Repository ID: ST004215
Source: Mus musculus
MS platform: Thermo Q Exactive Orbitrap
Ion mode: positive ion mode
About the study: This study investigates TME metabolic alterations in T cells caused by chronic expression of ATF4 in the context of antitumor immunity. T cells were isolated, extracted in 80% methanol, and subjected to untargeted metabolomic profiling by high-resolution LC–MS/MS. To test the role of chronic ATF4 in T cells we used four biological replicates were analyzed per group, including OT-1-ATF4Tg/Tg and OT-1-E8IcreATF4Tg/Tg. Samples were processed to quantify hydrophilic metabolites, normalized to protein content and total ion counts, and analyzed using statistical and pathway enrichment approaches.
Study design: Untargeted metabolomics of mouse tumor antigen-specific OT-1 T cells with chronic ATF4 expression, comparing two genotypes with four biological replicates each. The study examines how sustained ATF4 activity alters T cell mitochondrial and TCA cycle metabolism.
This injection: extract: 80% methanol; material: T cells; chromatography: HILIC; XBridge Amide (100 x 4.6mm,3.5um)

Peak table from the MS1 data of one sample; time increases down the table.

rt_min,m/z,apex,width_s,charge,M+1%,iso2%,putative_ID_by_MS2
12.53,299.0085,2.1e6,46,-,-,-,
12.53,649.9913,1.6e6,31,2,40,-,
12.53,244.9537,1.3e6,51,-,-,-,
12.53,720.0133,9.7e5,16,-,-,-,
12.53,556.0081,8.9e5,21,2,37,-,
12.53,336.9853,8.5e5,34,-,-,-,
12.53,463.0145,7.3e5,43,-,-,-,
12.53,340.0712,6.3e5,46,-,-,-,
12.53,621.9747,5.7e5,36,-,-,-,
12.56,122.0811,1.7e6,59,-,-,-,
12.56,187.0020,8.9e5,49,-,-,-,
12.56,293.9627,7.3e5,48,-,-,-,
12.56,64.0176,7.1e5,16,-,-,-,
12.56,64.0177,5.3e5,10,-,-,-,
12.58,64.0159,7.5e7,10,-,-,-,
12.61,128.9534,1.7e7,61,-,-,-,
12.61,294.9383,8.0e5,15,-,-,-,
12.61,376.9413,6.4e5,54,-,-,-,
12.64,64.0159,3.1e7,17,-,-,-,
12.64,122.0811,2.1e6,7,-,-,-,
12.64,210.9564,1.2e6,13,-,-,-,
12.64,250.9488,1.2e6,58,-,-,-,
12.64,147.9979,6.4e5,64,-,-,-,
12.67,146.1650,1.1e7,7,-,-,-,
12.67,62.9819,2.3e6,26,-,-,-,
12.67,106.9715,1.5e6,64,-,-,-,
12.67,144.9273,1.1e6,24,-,-,-,
12.72,83.0603,3.6e6,53,-,-,-,
12.72,133.1053,2.0e6,8,-,-,-,
12.72,203.2227,8.0e5,13,1,9,-,Spermine; C10H26N4 [M+H]+
12.72,168.9458,6.2e5,17,-,-,-,
12.75,529.9846,1.7e6,31,-,-,-,
12.75,147.1683,1.1e6,22,-,-,-,
12.75,72.0808,1.1e6,70,-,-,-,
12.75,551.9675,9.4e5,13,1,12,-,
12.75,158.1650,8.0e5,201,1,8,-,
12.75,129.1385,6.4e5,20,1,6,-,
12.75,573.9481,6.0e5,13,1,13,-,
12.78,122.0811,2.2e6,8,1,5,-,
12.78,123.0552,9.7e5,69,-,-,-,C6H6N2O [M+H]+
12.89,83.0603,3.4e6,12,-,-,-,
12.89,122.0811,2.2e6,27,-,-,-,
12.92,129.1022,5.4e5,20,-,-,-,
13.00,166.0861,3.8e6,20,-,-,-,C9H11NO2 [M+H]+
13.06,124.0869,8.9e5,20,-,-,-,
13.06,125.0709,5.6e5,22,-,-,-,
13.09,508.0024,4.2e6,21,1,11,3,
13.09,525.0290,1.0e6,22,1,12,4,
13.23,166.0861,3.8e6,24,-,-,-,C9H11NO2 [M+H]+
13.23,506.9573,7.1e5,15,1,11,3,
13.26,83.0603,3.4e6,7,-,-,-,
13.26,64.0159,2.6e6,34,-,-,-,
13.26,150.0581,1.1e6,15,-,-,-,Methionine; C5H11NO2S [M+H]+
13.38,83.0603,3.4e6,24,-,-,-,
13.38,72.0808,8.8e5,131,-,-,-,
13.43,146.1650,7.3e6,12,-,-,-,spermidine; C7H19N3 [M+H]+
13.46,133.1053,2.2e6,10,-,-,-,
13.55,502.0018,3.3e6,15,1,10,3,
13.55,116.0706,7.0e5,22,-,-,-,
13.58,166.0861,4.0e6,12,-,-,-,C9H11NO2 [M+H]+
13.58,122.0811,1.9e6,21,-,-,-,
13.58,150.0582,1.1e6,22,-,-,-,Methionine; C5H11NO2S [M+H]+
13.58,123.0552,9.8e5,12,-,-,-,C6H6N2O [M+H]+
13.58,74.0600,5.5e5,77,-,-,-,
13.60,86.0963,1.7e6,38,-,-,-,
13.63,125.0709,7.9e5,34,-,-,-,
13.66,613.1574,1.3e6,17,1,21,-,
13.69,123.0552,1.0e6,21,-,-,-,C6H6N2O [M+H]+
13.72,146.0810,1.2e6,101,-,-,-,
13.75,146.1650,4.9e6,12,-,-,-,spermidine; C7H19N3 [M+H]+
13.78,83.0603,3.2e6,28,-,-,-,
13.80,483.9910,1.5e6,15,1,10,3,
13.83,90.0549,1.3e6,143,-,-,-,
13.95,146.1649,8.5e6,12,-,-,-,spermidine; C7H19N3 [M+H]+
13.95,122.0811,1.9e6,12,-,-,-,
13.95,150.0581,1.1e6,7,-,-,-,Methionine; C5H11NO2S [M+H]+
13.95,125.0709,9.6e5,33,-,-,-,
14.03,122.0811,1.8e6,31,-,-,-,
14.03,74.0600,5.4e5,24,-,-,-,
14.26,86.0964,1.6e6,14,-,-,-,
14.29,83.0603,3.1e6,34,-,-,-,
14.32,146.1649,7.9e6,12,-,-,-,spermidine; C7H19N3 [M+H]+
14.32,125.0708,8.7e5,12,-,-,-,
14.38,86.0963,1.8e6,12,-,-,-,
14.41,166.0860,4.2e6,55,-,-,-,C9H11NO2 [M+H]+
14.44,123.0552,1.0e6,17,-,-,-,C6H6N2O [M+H]+
14.44,523.9971,8.6e5,21,1,12,-,
14.52,150.0581,1.2e6,350,-,-,-,Methionine; C5H11NO2S [M+H]+
14.52,116.0706,7.8e5,98,-,-,-,
14.93,123.0552,1.1e6,36,-,-,-,C6H6N2O [M+H]+
15.13,90.0549,1.2e6,7,-,-,-,
15.18,74.0600,6.2e5,67,-,-,-,
15.27,83.0603,2.9e6,29,-,-,-,
15.47,74.0600,5.8e5,10,-,-,-,
15.62,90.0549,1.3e6,174,-,-,-,
15.62,116.0706,7.6e5,50,-,-,-,
15.68,83.0603,2.8e6,24,-,-,-,
15.70,86.0963,1.8e6,21,-,-,-,
15.82,125.0709,1.1e6,99,-,-,-,
15.82,72.0808,8.6e5,62,-,-,-,
15.96,79.9896,7.1e5,45,-,-,-,
15.99,118.0862,9.5e6,329,-,-,-,C5H12NO2+
15.99,83.0603,2.9e6,12,-,-,-,
16.02,166.0860,4.3e6,328,-,-,-,C9H11NO2 [M+H]+
16.02,86.0963,1.9e6,7,-,-,-,
16.11,157.1697,9.9e6,48,1,9,-,
16.19,116.0705,6.7e5,9,-,-,-,
16.34,86.0963,1.8e6,22,-,-,-,
16.39,122.0811,1.7e6,121,-,-,-,
16.51,79.9896,6.0e5,7,1,3,-,
16.57,83.0603,2.4e6,7,-,-,-,
16.65,116.0706,7.0e5,84,-,-,-,
16.65,79.9896,6.4e5,17,-,-,-,
16.91,86.0963,1.8e6,26,-,-,-,
16.94,175.1187,4.0e6,33,1,6,-,Arginine; C6H14N4O2 [M+H]+
17.14,83.0603,2.6e6,36,-,-,-,
17.17,123.0552,1.1e6,174,-,-,-,C6H6N2O [M+H]+
17.17,147.1126,8.3e5,76,1,6,-,
17.26,74.0600,6.0e5,109,-,-,-,
17.37,83.0603,2.6e6,24,-,-,-,
17.51,72.0808,8.8e5,165,-,-,-,
17.83,83.0603,2.8e6,31,-,-,-,
17.94,146.1650,1.1e7,219,-,-,-,spermidine; C7H19N3 [M+H]+
17.97,79.9896,6.8e5,74,-,-,-,
18.00,86.0963,1.7e6,17,-,-,-,
18.03,146.0810,1.6e6,229,-,-,-,
18.03,125.0709,1.2e6,121,-,-,-,
18.03,74.0964,8.1e5,313,-,-,-,
18.03,116.0706,6.6e5,24,-,-,-,
18.09,133.1052,2.2e6,9,-,-,-,
18.29,83.0603,3.0e6,9,-,-,-,
18.32,184.0731,3.7e6,98,-,-,-,C5H15NO4P+
18.43,81.0447,9.9e5,31,-,-,-,
18.43,74.0964,9.1e5,31,-,-,-,
18.43,79.9896,7.4e5,28,-,-,-,
18.46,74.0600,7.3e5,77,-,-,-,
18.49,88.0756,5.2e5,67,-,-,-,
18.52,125.0709,1.3e6,34,-,-,-,
18.58,79.9897,7.7e5,7,-,-,-,
18.69,74.0600,7.4e5,12,-,-,-,
18.75,123.0552,8.9e5,14,-,-,-,C6H6N2O [M+H]+
18.75,116.0706,5.6e5,7,-,-,-,
18.78,122.0811,1.3e6,12,-,-,-,
18.78,74.0964,1.0e6,14,-,-,-,
18.81,90.0549,8.9e5,71,-,-,-,
18.83,133.1053,1.7e6,7,-,-,-,
18.92,116.0706,5.7e5,10,-,-,-,
18.98,122.0811,1.2e6,45,-,-,-,
19.09,83.0603,3.8e6,14,-,-,-,
19.12,79.9896,8.7e5,38,-,-,-,
19.12,74.0600,8.3e5,26,-,-,-,
19.21,123.0552,8.8e5,60,-,-,-,C6H6N2O [M+H]+
19.24,83.0603,3.9e6,16,-,-,-,
19.38,125.0709,1.5e6,335,-,-,-,
19.38,72.0808,7.2e5,138,-,-,-,
19.41,86.0963,1.3e6,99,-,-,-,
19.41,74.0600,8.1e5,19,-,-,-,
19.44,83.0603,4.1e6,10,-,-,-,
19.52,79.9896,9.9e5,17,-,-,-,
19.55,64.0159,5.9e5,56,-,-,-,
19.67,83.0603,4.0e6,7,-,-,-,
19.75,74.0964,1.4e6,66,-,-,-,
19.75,90.0913,6.3e5,95,-,-,-,
19.78,81.0447,1.1e6,60,-,-,-,
19.78,74.0600,8.2e5,16,-,-,-,
19.78,134.0809,8.2e5,552,-,-,-,
19.78,88.0756,7.7e5,78,-,-,-,
19.99,83.0603,4.6e6,12,-,-,-,
19.99,90.0549,6.9e5,29,-,-,-,
20.01,74.0964,1.5e6,16,-,-,-,
20.04,79.9896,9.6e5,19,-,-,-,
20.07,83.0604,4.3e6,7,-,-,-,
20.22,83.0604,2.9e6,7,-,-,-,
20.22,74.0964,1.5e6,5,-,-,-,
20.25,79.9897,8.3e5,9,-,-,-,
20.33,146.1650,1.9e7,251,1,0,-,spermidine; C7H19N3 [M+H]+
20.33,74.0964,1.5e6,9,-,-,-,
20.33,129.1386,6.6e5,28,1,7,-,
20.33,165.0507,5.9e5,64,1,4,14,
20.36,147.1683,1.5e6,30,1,3,-,
20.42,74.0964,1.9e6,69,-,-,-,
20.42,88.0756,1.1e6,42,-,-,-,
20.42,90.0913,8.8e5,93,-,-,-,
20.45,146.0811,2.9e6,298,-,-,-,
20.48,123.0552,1.0e6,42,-,-,-,C6H6N2O [M+H]+
20.48,167.1177,9.9e5,19,1,16,-,
20.48,84.0807,7.4e5,317,-,-,-,
20.54,60.0446,1.4e6,114,1,4,-,
20.57,74.0600,1.1e6,297,-,-,-,
20.57,123.0552,1.1e6,7,-,-,-,
20.57,88.0756,1.1e6,7,-,-,-,
20.63,60.0446,1.4e6,9,1,4,-,
20.80,60.0446,1.6e6,11,-,-,-,
20.83,171.1490,1.7e6,726,-,-,-,C9H19N2O+
20.83,123.0552,1.2e6,35,-,-,-,C6H6N2O [M+H]+
20.83,88.0756,9.8e5,35,-,-,-,
20.92,167.1177,1.3e6,255,-,-,-,
20.95,60.0446,1.5e6,14,-,-,-,
21.48,83.0603,1.5e6,9,-,-,-,
21.54,60.0446,1.3e6,20,-,-,-,
21.63,123.0552,9.5e5,109,-,-,-,C6H6N2O [M+H]+
21.78,88.0756,1.0e6,52,-,-,-,
21.78,90.0913,8.5e5,204,-,-,-,
21.78,69.0448,5.2e5,203,-,-,-,
21.87,74.0964,1.7e6,12,-,-,-,
21.87,83.0603,1.7e6,39,-,-,-,
22.10,74.0965,1.7e6,11,-,-,-,
22.25,74.0964,1.8e6,21,-,-,-,
22.37,83.0603,1.9e6,18,-,-,-,
22.37,79.9897,6.9e5,114,-,-,-,
22.40,74.0964,1.7e6,5,-,-,-,
22.64,83.0603,1.9e6,20,-,-,-,
22.76,79.9896,7.4e5,40,-,-,-,
22.82,83.0603,2.1e6,16,-,-,-,
22.91,74.0964,2.1e6,47,-,-,-,
22.91,88.0756,8.8e5,25,-,-,-,
23.06,74.0964,2.0e6,18,-,-,-,
23.09,83.0604,1.8e6,13,-,-,-,
23.21,123.0552,5.6e5,89,-,-,-,C6H6N2O [M+H]+
23.42,74.0964,1.9e6,13,-,-,-,
23.51,74.0964,1.9e6,37,-,-,-,
24.49,83.0603,3.2e6,9,-,-,-,
24.58,83.0603,7.2e6,7,-,-,-,
24.61,81.0447,1.3e6,9,-,-,-,
24.64,79.9896,1.1e6,102,1,2,9,
24.64,105.0423,6.3e5,67,-,-,-,
24.70,83.0602,1.2e7,9,-,-,-,
24.70,81.0447,2.4e6,7,-,-,-,
24.73,83.0603,2.2e7,16,-,-,-,
24.73,95.0603,1.5e6,11,-,-,-,
24.73,124.0869,1.4e6,478,-,-,-,C6H10N3+
24.73,122.0963,1.1e6,94,-,-,-,C8H12N+
24.73,88.1120,9.2e5,60,-,-,-,C5H14N+
24.85,81.0447,3.6e6,7,-,-,-,
24.85,139.1228,5.7e5,40,1,9,-,
24.91,74.0964,3.3e6,12,-,-,-,
24.91,181.1333,1.9e6,297,-,-,-,C10H17N2O+
24.91,167.1177,1.7e6,14,-,-,-,
24.91,74.0600,6.8e5,12,-,-,-,
24.97,393.2852,2.2e6,8,1,22,3,
24.97,79.9897,1.3e6,15,-,-,-,
24.97,421.3166,5.3e5,8,1,26,-,
24.99,83.0603,3.5e7,15,1,5,-,
25.00,95.0603,3.9e6,15,-,-,-,C5H7N2+
25.02,84.0806,1.1e6,84,-,-,-,C5H10N+
25.02,74.0600,7.7e5,4,-,-,-,
25.03,74.0964,4.4e6,8,-,-,-,
25.03,124.0868,1.9e6,16,-,-,-,C6H10N3+
25.03,167.1177,1.7e6,5,1,9,-,
25.05,88.1120,1.1e6,23,1,5,-,
25.05,69.0448,9.2e5,36,-,-,-,
25.07,74.0964,4.0e6,2,1,5,-,
25.08,95.0603,3.8e6,5,-,-,-,C5H7N2+
25.10,83.0603,2.7e7,6,-,-,-,
25.10,90.0913,1.3e6,21,-,-,-,
25.11,74.0964,4.4e6,4,-,-,-,
25.11,167.1176,1.6e6,3,-,-,-,
25.12,95.0602,4.5e6,5,-,-,-,
25.13,88.0756,1.1e6,160,-,-,-,C4H10NO+
25.13,74.0600,7.8e5,32,-,-,-,
25.14,81.0447,6.6e6,5,-,-,-,
25.16,90.0912,1.2e6,25,-,-,-,
25.18,393.2850,4.4e6,4,1,22,2,
25.18,421.3163,7.2e5,4,1,22,-,
25.25,83.0602,3.5e7,5,1,5,-,
25.26,81.0447,9.1e6,6,-,-,-,
25.27,95.0602,6.1e6,13,-,-,-,
25.29,83.0602,3.8e7,3,1,5,-,
25.33,393.2849,2.2e6,2,1,22,-,
25.36,125.0708,1.0e6,8,-,-,-,C6H9N2O+
25.39,393.2851,3.1e6,2,1,21,3,
25.39,74.0964,2.3e6,3,-,-,-,
25.41,95.0603,6.6e6,8,-,-,-,
25.42,81.0448,9.0e6,4,-,-,-,
25.43,124.0868,5.0e6,11,-,-,-,C6H10N3+
25.43,74.0964,2.4e6,13,-,-,-,
25.47,81.0447,1.0e7,9,-,-,-,
25.47,393.2850,3.1e6,2,1,20,-,
25.52,84.0636,1.9e6,5,-,-,-,
25.52,125.0708,1.3e6,12,-,-,-,C6H9N2O+
25.52,122.0810,6.9e5,24,-,-,-,
25.53,95.0603,6.4e6,2,-,-,-,
25.55,95.0602,6.5e6,2,-,-,-,
25.55,393.2850,3.0e6,2,1,22,2,
25.61,83.0602,4.2e7,10,-,-,-,
25.61,95.0602,7.0e6,9,-,-,-,
25.61,124.0868,5.2e6,12,-,-,-,
25.61,104.1068,9.6e5,2,-,-,-,
25.62,122.0810,7.6e5,19,-,-,-,
25.64,81.0447,1.0e7,4,-,-,-,
25.70,125.0708,1.3e6,4,-,-,-,C6H9N2O+
25.72,83.0602,4.4e7,10,-,-,-,
25.72,393.2851,2.0e6,6,1,22,-,
25.72,104.1069,9.8e5,9,1,5,-,
25.73,125.0708,1.1e6,2,-,-,-,
25.77,79.9897,1.6e6,24,-,-,-,
25.78,125.0708,1.1e6,4,-,-,-,C6H9N2O+
25.79,74.0964,1.7e6,5,-,-,-,
25.82,83.0602,4.4e7,7,1,5,-,
25.82,393.2851,4.6e6,2,1,21,3,
25.82,79.9897,1.7e6,7,-,-,-,
25.83,81.0447,1.0e7,11,1,5,-,
25.85,74.0964,1.8e6,2,-,-,-,
25.88,81.0447,1.0e7,3,-,-,-,
25.88,125.0708,1.2e6,11,-,-,-,C6H9N2O+
25.89,83.0602,4.2e7,5,-,-,-,
25.93,124.0868,6.2e6,18,-,-,-,C6H10N3+
25.95,393.2849,1.4e6,4,-,-,-,
25.96,83.0602,4.3e7,2,-,-,-,
